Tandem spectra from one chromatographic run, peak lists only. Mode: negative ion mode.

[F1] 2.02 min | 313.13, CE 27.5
top [70-100%]: [233.04]
mid [10-30%]: [234.14]
low [0-10%]: [268.09]

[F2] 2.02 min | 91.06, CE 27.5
top [70-100%]: [90.94]
mid [10-30%]: [70.90]
low [0-10%]: [58.91; 88.88]

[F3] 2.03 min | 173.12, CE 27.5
top [70-100%]: [172.95]
mid [10-30%]: [92.88]
low [0-10%]: [79.90; 109.01; 146.03; 154.04]

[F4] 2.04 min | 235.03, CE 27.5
top [70-100%]: [159.99]
high [30-70%]: [191.00]
low [0-10%]: [73.96]

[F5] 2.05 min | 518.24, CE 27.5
top [70-100%]: [194.01]
low [0-10%]: [195.08]

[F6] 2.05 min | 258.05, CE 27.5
top [70-100%]: [177.97]
mid [10-30%]: [179.13]
low [0-10%]: [80.88]

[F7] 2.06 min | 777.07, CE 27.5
top [70-100%]: [258.01]
low [0-10%]: [518.20]

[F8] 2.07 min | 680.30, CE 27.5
top [70-100%]: [485.21]
high [30-70%]: [407.09]
mid [10-30%]: [194.07; 221.05; 338.13; 383.15]
low [0-10%]: [323.02; 340.88; 397.20; 407.98; 425.17; 486.10]

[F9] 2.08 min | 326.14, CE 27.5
top [70-100%]: [235.99]
high [30-70%]: [278.07]
mid [10-30%]: [164.02]
low [0-10%]: [266.05]

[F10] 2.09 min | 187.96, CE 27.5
top [70-100%]: [144.06]

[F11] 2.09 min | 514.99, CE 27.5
top [70-100%]: [188.05; 326.03]
mid [10-30%]: [236.05]
low [0-10%]: [163.99; 278.13]

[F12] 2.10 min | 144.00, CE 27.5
top [70-100%]: [143.95]

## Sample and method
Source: Rattus norvegicus
Instrument: Thermo Q Exactive Orbitrap
Preparation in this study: Brain hemisphere flash frozen in liquid nitrogen; reversed phase ACE Excel 2 C18-PFP column (100 x 2.1 mm, 2 um); Thermo Q Exactive Orbitrap, positive and negative modes.
Material: brain tissue
Method: negative mode, reversed phase C18-PFP
Sample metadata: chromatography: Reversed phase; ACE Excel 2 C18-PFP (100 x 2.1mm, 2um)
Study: Cocaine administration and withdrawal
Repository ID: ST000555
